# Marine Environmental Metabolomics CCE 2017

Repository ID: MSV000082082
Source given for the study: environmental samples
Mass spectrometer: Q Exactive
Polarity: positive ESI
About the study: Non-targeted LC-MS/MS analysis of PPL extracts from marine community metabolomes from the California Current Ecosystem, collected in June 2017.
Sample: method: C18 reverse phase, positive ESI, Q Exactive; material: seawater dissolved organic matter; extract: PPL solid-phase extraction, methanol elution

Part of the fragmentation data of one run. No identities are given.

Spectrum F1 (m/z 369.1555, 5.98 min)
large (25-100%): 291.122	351.142	245.118	231.102	273.112	305.139	337.130	203.107	369.152	319.117	189.091	217.122	259.097	277.107	263.128	213.092	287.128	323.150	187.112	177.092	217.085	185.097	259.133	161.096	277.142	333.135	173.096	175.076	309.134	157.102	119.086	219.102	147.081	159.117	159.080	145.101

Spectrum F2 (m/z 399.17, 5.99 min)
large (25-100%): 261.112	215.107	303.123	275.128	321.134	289.107	243.101	201.091	349.130	229.122	233.118	173.096	335.149	275.092	257.117	217.122	271.098	229.086	159.081	285.112	289.144	381.154	189.092	187.076	171.117	191.107	119.086	363.144	205.086	367.138	331.117	245.118	109.065	215.071	203.107	317.140

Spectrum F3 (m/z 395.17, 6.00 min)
large (25-100%): 395.171	377.160	331.154	317.139	299.128	271.133	359.149	363.147	229.123	335.151	243.138	313.143	289.144	257.118	303.124	349.166	239.107
medium (5-25%): 215.107	285.149	345.135	243.101	211.112	171.118	285.113	203.106	253.122	157.101	275.128	225.128	201.091	213.092	229.087	231.102	173.096	289.108	303.160

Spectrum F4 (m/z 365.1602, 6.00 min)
large (25-100%): 365.160	347.150	319.154	287.128	301.144	329.139	241.123	259.132	227.107	305.140	333.138	171.117	269.118	199.112
medium (5-25%): 245.117	157.102	273.148	203.107	273.113	255.138	283.133	173.096	213.127	217.122	215.107	185.096	315.123	189.091	107.086	213.091	231.138	329.176	347.187	301.179	185.132	121.101

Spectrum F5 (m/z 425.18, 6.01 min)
large (25-100%): 329.139	347.151	301.144	389.161	315.123	269.117	407.176	393.164	259.096	361.169	287.128	347.113	241.123	201.091	357.133	255.101	301.108	375.151	343.155	227.107	229.122	287.092	213.092	255.139	333.135	297.112	393.120	365.162	243.101	361.124	283.134	231.103	189.092	245.116	145.101	257.117

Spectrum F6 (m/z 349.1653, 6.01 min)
large (25-100%): 349.166	331.155	285.149	303.159	243.138	313.143	271.133	229.122	257.153
medium (5-25%): 215.107	289.144	157.101	257.116	187.112	171.117	225.128	119.086	197.133	173.096	317.105	243.102	159.117	183.117	303.123	199.112	331.118	289.109	267.138	169.101	145.101	161.097	229.086	201.090	285.113	239.143	185.133

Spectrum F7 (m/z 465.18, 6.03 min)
large (25-100%): 465.179
medium (5-25%): 447.163	433.154	341.140	281.117	309.111	327.123	387.142	355.156	269.117	267.103	405.156	109.065	429.193	401.161	447.348	241.122	295.132	369.134	95.049	299.128	177.091	253.122	225.128	309.149	173.097	107.086	239.107	359.151	369.171	387.184	131.085	383.188	323.128	211.112	267.138

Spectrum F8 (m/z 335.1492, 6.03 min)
large (25-100%): 335.149	289.144	317.139	271.134	243.138	229.122	317.176	257.117	187.112
medium (5-25%): 275.129	171.117	157.101	271.169	215.107	299.128	159.117	173.097	211.113	201.127	183.117	145.102	303.129	299.165	185.132	243.101	201.091	185.097	261.148	225.128	289.180	161.096	159.081	197.133	109.065	133.101	173.133

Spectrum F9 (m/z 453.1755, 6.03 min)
large (25-100%): 357.134	375.146	435.164	329.139	421.152	283.133	269.117	297.112	403.142	393.153	343.154	227.108	389.161	315.123	343.122	447.347	255.103	213.093	257.119	231.102	241.123	287.128	379.140	243.101	297.149	311.128	123.081	361.128	301.143	145.102	107.086	173.096	147.081	255.138	199.112	347.151

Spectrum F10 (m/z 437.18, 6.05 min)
large (25-100%): 419.173	359.151	341.139	313.143	373.169	401.158	327.123	299.128	281.117	239.108	405.120	271.133	331.155	391.181	227.108	173.096	387.149	377.164	295.133	345.141	285.148	241.124	197.097	285.113	267.138	257.117	271.099	135.081	405.167	201.091	309.112	187.112	225.093	327.160	255.102	225.128

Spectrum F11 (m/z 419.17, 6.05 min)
large (25-100%): 419.170
medium (5-25%): 401.161	355.155	387.151	359.152	341.139	295.133	373.166	281.117	355.191	313.144	253.123	327.160	383.149	401.201	299.128	109.065	225.128	383.189	177.091	267.138	267.102	173.097	309.148	239.144	243.102	93.070	171.117	183.118	95.049	239.107	281.153	97.065	215.107	143.086	211.112

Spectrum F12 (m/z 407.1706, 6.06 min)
large (25-100%): 407.171	389.159
medium (5-25%): 329.140	343.155	375.149	269.118	301.144	283.134	241.123	361.166	347.152	311.128	255.139	371.147	223.113	227.107	315.159	215.107	287.129	325.145	213.091	357.135	315.123	297.149	239.145	389.199	255.100	237.129	201.091	199.112	297.112	211.112	273.111	171.117	195.117	301.108

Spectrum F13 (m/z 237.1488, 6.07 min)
large (25-100%): 237.149	159.117
medium (5-25%): 181.086	163.076	177.128	219.138	137.060	121.065
small (0-5%): 135.081	109.065	131.086	93.070	139.076	161.096	177.091	133.101	99.044	173.133	107.086	151.076	105.070	119.086	117.070	135.117	83.049	191.144	144.094	121.101	149.096	81.070	201.128	149.133	95.049	85.029	153.091	191.107

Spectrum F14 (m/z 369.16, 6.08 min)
large (25-100%): 291.123	231.102	351.145	305.138	245.118	273.112	337.127	203.107	319.118	263.128	259.096	189.091	217.122	187.112	217.087	145.101	333.134	175.076	159.081	231.138	277.107	323.151	277.143	309.135	287.127	249.112	133.101	171.080	161.097	213.092	259.133	229.123	163.075	175.112	159.117	205.123

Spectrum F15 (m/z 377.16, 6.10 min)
large (25-100%): 377.160	359.149
medium (5-25%): 313.143	331.155	299.128	359.187	271.133	345.139	253.122	285.149	317.140	225.128	239.107	229.122	211.112	243.138	267.138	341.139	257.118	157.101	341.174	299.164	315.158	281.117	215.107	197.096	295.132	197.133	183.118	129.054	171.117	313.180	199.113	169.101	285.115	159.081

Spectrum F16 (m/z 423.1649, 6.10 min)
large (25-100%): 423.167
medium (5-25%): 345.137	405.150	391.141	299.130	327.125	285.114	257.117	405.204	363.147	317.141	377.157	359.149	313.109	341.177	313.146	271.136	253.122	303.125	227.107	215.107	239.107	331.120	373.127	271.098	199.112	267.138	331.153	229.122	285.151	255.138	387.138	359.190	213.128	327.161	243.139

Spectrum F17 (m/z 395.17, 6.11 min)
large (25-100%): 395.172	118.086	250.084	317.139	377.159	86.097	101.060	299.128	349.165	331.153	271.133	363.147	359.149	229.122	345.134	313.143	215.107	335.151	173.097	289.144	201.092	243.139	285.112	257.118
medium (5-25%): 303.124	253.123	187.112	157.102	171.117	243.101	159.081	239.108	275.128	203.107	183.117	317.102

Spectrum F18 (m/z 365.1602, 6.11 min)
large (25-100%): 365.161	347.149	301.143	287.128	319.154	241.122	245.118	259.133	213.128	199.112	329.138	305.139
medium (5-25%): 347.187	171.117	157.101	227.107	283.133	269.117	273.149	329.175	255.138	333.138	231.138	185.096	173.096	315.123	273.113	301.180	213.092	231.102	159.081	109.065	203.107	217.122	159.118	119.086

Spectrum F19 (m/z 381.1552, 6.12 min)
large (25-100%): 381.154	303.123	363.144	257.118	243.102	317.139	349.131	285.112	215.107
medium (5-25%): 229.123	317.175	363.183	173.097	345.171	321.135	335.150	201.091	275.128	187.112	289.144	271.133	171.117	199.112	261.112	299.164	289.108	229.086	331.118	271.098	243.138	213.128	285.148	345.133	157.102	183.117	159.081

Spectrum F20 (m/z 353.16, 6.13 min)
large (25-100%): 353.160	335.150	275.128	289.143	229.122	317.139	293.139	321.136	307.154	215.107	247.133	257.117	187.112	173.097	271.133	157.101	243.138	261.112	303.123	201.091	189.091	275.092	247.095	243.101	119.086	233.117	261.148	185.133	231.138	159.081	159.118	203.107	177.091	233.081	201.128	219.102

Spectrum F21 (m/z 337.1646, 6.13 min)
large (25-100%): 337.165	319.155	273.149	291.159	231.138	231.102	259.132	277.112	301.143	203.107	171.117	145.101	291.123	213.128	217.122	245.154	217.086	245.116	185.133	175.112	259.097	157.102	199.113	189.091	159.117	319.118	273.113	173.097	277.145	305.102	161.096	255.138	245.080	143.086	241.123	107.086

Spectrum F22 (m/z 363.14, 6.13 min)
large (25-100%): 363.143	345.171
medium (5-25%): 299.164	345.134	317.139	317.175	303.160	327.160	257.118	215.107	229.123	303.124	271.133	243.101	285.146	243.137	211.112	285.117	225.128	217.123	239.106	171.117	299.128	257.152	281.153	145.101	239.143	157.101	173.096	327.122	201.090	331.122	225.092	271.168	289.145	159.117

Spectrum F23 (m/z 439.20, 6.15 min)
large (25-100%): 361.127	407.130	301.106	333.132	255.103	283.132	315.121	227.108	421.186	421.136	325.141	347.111	283.095	255.139	329.137	315.158	257.117	215.107	379.134	361.169	329.101	241.122	403.180	343.122	285.110	343.153	273.111	269.115	245.118	213.092	297.110	375.144	301.142	241.086	163.076	157.101

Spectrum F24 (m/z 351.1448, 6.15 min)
large (25-100%): 351.143	305.138	333.170	333.134	273.113	245.117
medium (5-25%): 287.164	315.159	287.128	291.124	231.101	319.120	157.101	227.107	217.123	171.117	259.133	187.112	213.092	231.138	185.096	305.174	199.112	203.107	241.122	273.148	189.091	159.117	213.128	259.168	173.097	245.154	301.108	259.096	269.153	255.101

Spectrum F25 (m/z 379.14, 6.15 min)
large (25-100%): 379.138	361.165	315.159	301.143
medium (5-25%): 333.170	343.155	255.138	241.123	283.133	329.140	297.148	269.118	301.107	347.155	269.152	273.147	213.092	213.127	315.122	273.114	287.164	215.107	227.107	173.096	347.114	203.107	319.122	259.133	157.101	259.095	361.128	245.116	319.156	171.117	187.112	185.097

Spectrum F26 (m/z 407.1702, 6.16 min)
large (25-100%): 407.170
medium (5-25%): 329.139	389.157	375.150	343.155	283.134	255.138	241.123	269.117	311.128	315.160	361.165	227.107	371.146	347.151	301.144	199.112	287.128	315.124	389.199	357.135	157.102	237.128	325.144	229.122	297.148	171.117	371.192	269.155	119.086	215.107	255.101	145.134	297.113	185.097	201.091

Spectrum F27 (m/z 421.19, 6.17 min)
large (25-100%): 421.191	403.179	357.173	385.165	389.170	283.133	297.148	343.155	325.144	389.118	269.117
medium (5-25%): 375.187	255.101	361.168	241.123	255.137	227.106	371.154	315.160	213.092	315.122	329.174	253.122	237.129	269.152	283.097	299.128	329.140	297.112	279.139	375.144	311.127	403.136	215.107	377.158	173.096

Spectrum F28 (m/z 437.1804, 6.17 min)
large (25-100%): 437.185	419.171	359.150	405.162	299.128	313.143	341.139	253.123	271.133	239.108	327.123
medium (5-25%): 285.148	327.159	281.117	373.169	331.155	377.166	387.145	401.156	257.117	215.107	189.092	345.136	355.155	391.181	201.091	267.138	197.097	231.102	173.096	255.138	295.133	229.087	317.141	229.123	227.107

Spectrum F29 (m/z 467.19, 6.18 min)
large (25-100%): 435.175	371.150	311.128	283.133	357.135	389.166	449.184	329.140	241.123	447.349	343.157	265.122	227.108	417.157	189.092	375.146	83.049	145.101	217.087	353.138	109.065	325.143	257.118	329.102	119.086	339.124	283.097	269.117	107.086	229.123	123.081	197.133	213.091	435.125	211.112	215.107

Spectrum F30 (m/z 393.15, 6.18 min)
large (25-100%): 393.153
medium (5-25%): 315.123	375.144	287.128	227.107	329.176	375.183	329.140	361.130	347.150	241.123	255.102	301.144	255.138	269.118	357.171	283.133	333.134	199.113	297.113	315.159	269.151	185.096	273.109	297.149	213.128	157.102	311.164	229.122	185.133	215.107	213.092	243.138	171.117	201.091	357.133

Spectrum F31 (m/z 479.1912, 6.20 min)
large (25-100%): 479.196
medium (5-25%): 461.180	401.161	355.155	447.174	341.139	447.348	145.101	157.101	309.112	109.065	149.096	415.176	295.132	369.134	135.081	151.076	203.107	255.102	189.092	387.146	419.175	309.148	323.127	397.164	173.096	107.086	105.070	313.143	443.169	83.049	123.081	95.049	241.086	293.154	327.123

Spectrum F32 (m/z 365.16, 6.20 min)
large (25-100%): 365.161	347.150	301.144	287.128	241.122	305.139	319.155	259.133	157.102	171.117	245.117	227.107	329.141	333.136
medium (5-25%): 273.149	217.123	329.169	347.187	269.118	255.138	231.102	213.127	231.137	203.107	213.093	199.112	215.107	187.112	185.096	189.091	109.065	159.117	173.096	183.117	229.122	273.113

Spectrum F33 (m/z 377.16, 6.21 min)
large (25-100%): 377.160	359.150	331.154
medium (5-25%): 313.143	299.128	271.133	345.136	317.141	257.117	253.122	285.149	173.097	341.141	359.187	257.153	341.172	183.117	225.129	211.112	197.133	267.138	243.138	157.102	215.107	197.097	227.108	285.112	229.123	313.180	239.108	281.118	185.096	315.158	227.143	299.164	243.102

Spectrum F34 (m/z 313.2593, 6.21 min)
large (25-100%): 313.260	212.176
medium (5-25%): 152.144	296.233	254.212	170.154	253.227	236.201
small (0-5%): 195.150	193.086	175.076	235.097	153.128	198.160	272.126	221.081	207.102	279.207	278.222	140.144	119.086	85.065	93.070	189.091	147.081	121.102	161.060	175.112	194.165	135.117	149.096	203.107	105.070	263.092	203.070	295.156

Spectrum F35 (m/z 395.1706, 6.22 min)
large (25-100%): 395.171	377.161	331.154	317.139	363.149	359.150	299.128	271.133	257.117	243.138	229.123	303.123	345.135	313.143	349.166	285.112	289.144	335.151	215.108	239.108	253.123
medium (5-25%): 173.097	157.101	243.102	171.117	285.148	275.128	229.087	201.091	199.113	187.112	213.127	289.107	211.112	303.159	257.081

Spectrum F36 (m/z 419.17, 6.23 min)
large (25-100%): 419.170
medium (5-25%): 401.155	387.150	401.198	355.155	373.163	341.138	323.127	253.122	313.144	267.138	355.194	75.044	119.086	383.148	173.096	327.123	227.107	295.170	121.065	327.161	359.150	295.132	213.091	309.148	201.091	145.101	383.188	337.180	241.123	209.133	135.080	107.086	195.117	239.107	175.076

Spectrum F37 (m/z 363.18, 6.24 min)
large (25-100%): 363.182	345.171	299.164	345.134	215.107	317.139	317.175	257.118	327.160	303.124	271.136	183.117	285.147	285.115	243.101	257.154	271.165	229.122	243.139	331.120	225.128	199.112	157.101	299.128	303.160	211.113	173.096
medium (5-25%): 201.090	239.143	171.117	197.096	197.133	281.154	83.049	169.102	213.127

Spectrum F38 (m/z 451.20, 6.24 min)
large (25-100%): 373.166	451.205	355.155	419.127	433.195	373.127	447.348	313.143	415.174	327.160	387.188	239.107	341.139	299.128	157.102	433.146	341.177	285.114	253.123	309.148	267.101	285.149	135.081	295.132	359.151	313.107	177.091	337.144	241.123	223.112	229.123	345.134	323.128	419.179	257.119	327.123

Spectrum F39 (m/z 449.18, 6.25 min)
large (25-100%): 417.161	431.167	325.144	371.150	385.164	353.139	297.148	283.132	293.117	447.349	343.156	269.118	311.128	413.159	403.176	389.164	339.160	145.102	241.123	147.081	413.200	177.091	151.076	239.107	157.102	293.154	199.112	267.139	257.117	343.118	213.091	311.165	253.122	339.124	133.102	353.177

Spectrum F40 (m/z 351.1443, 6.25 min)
large (25-100%): 351.143	333.170	333.133	287.164	305.138	273.113	231.102	245.117	315.159
medium (5-25%): 287.128	305.175	187.112	319.119	213.092	291.124	227.107	157.102	259.134	213.127	273.149	159.117	217.122	203.107	231.138	199.112	185.097	145.102	215.108	171.117	269.154	245.154	161.096	133.101	185.132	255.101	189.092
